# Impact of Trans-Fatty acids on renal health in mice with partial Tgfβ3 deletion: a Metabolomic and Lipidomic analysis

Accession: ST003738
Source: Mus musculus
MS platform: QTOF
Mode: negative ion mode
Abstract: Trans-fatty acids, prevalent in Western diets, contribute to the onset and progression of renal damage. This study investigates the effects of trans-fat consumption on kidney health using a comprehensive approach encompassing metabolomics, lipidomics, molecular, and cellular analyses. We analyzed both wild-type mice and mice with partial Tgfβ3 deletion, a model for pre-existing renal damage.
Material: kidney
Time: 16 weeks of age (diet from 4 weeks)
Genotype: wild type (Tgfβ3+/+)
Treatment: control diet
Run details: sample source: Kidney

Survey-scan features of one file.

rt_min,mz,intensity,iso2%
25.30,351.906,9.6e2,-
25.31,378.918,2.5e3,-
25.31,233.930,1.4e3,-
25.31,131.996,1.1e3,-
25.31,390.875,1.1e3,-
25.31,826.955,1.1e3,-
25.31,418.847,9.9e2,-
25.33,236.947,1.1e3,-
25.35,744.779,1.0e3,-
25.38,88.934,1.1e3,-
25.38,232.892,1.0e3,-
25.38,371.900,9.7e2,-
25.40,184.921,1.3e3,-
25.40,233.945,1.1e3,-
25.40,344.980,1.0e3,-
25.41,117.936,1.2e3,-
25.41,398.885,1.2e3,-
25.41,225.915,1.0e3,-
25.41,137.873,1.0e3,-
25.43,373.953,2.3e3,-
25.43,254.934,1.7e3,-
25.43,606.038,1.3e3,-
25.43,530.866,1.1e3,-
25.43,480.879,1.0e3,-
25.43,579.807,1.0e3,-
25.43,172.908,9.9e2,-
25.45,339.989,1.2e3,-
25.45,680.058,1.0e3,-
25.46,738.951,1.1e3,-
25.46,303.913,1.0e3,-
25.46,754.075,9.8e2,-
25.48,336.877,1.9e3,-
25.48,576.860,1.0e3,-
25.51,742.954,1.4e3,-
25.51,321.893,1.2e3,-
25.51,174.996,1.0e3,-
25.53,781.953,1.3e3,-
25.53,644.848,9.6e2,-
25.55,692.958,1.7e3,-
25.55,604.800,1.0e3,-
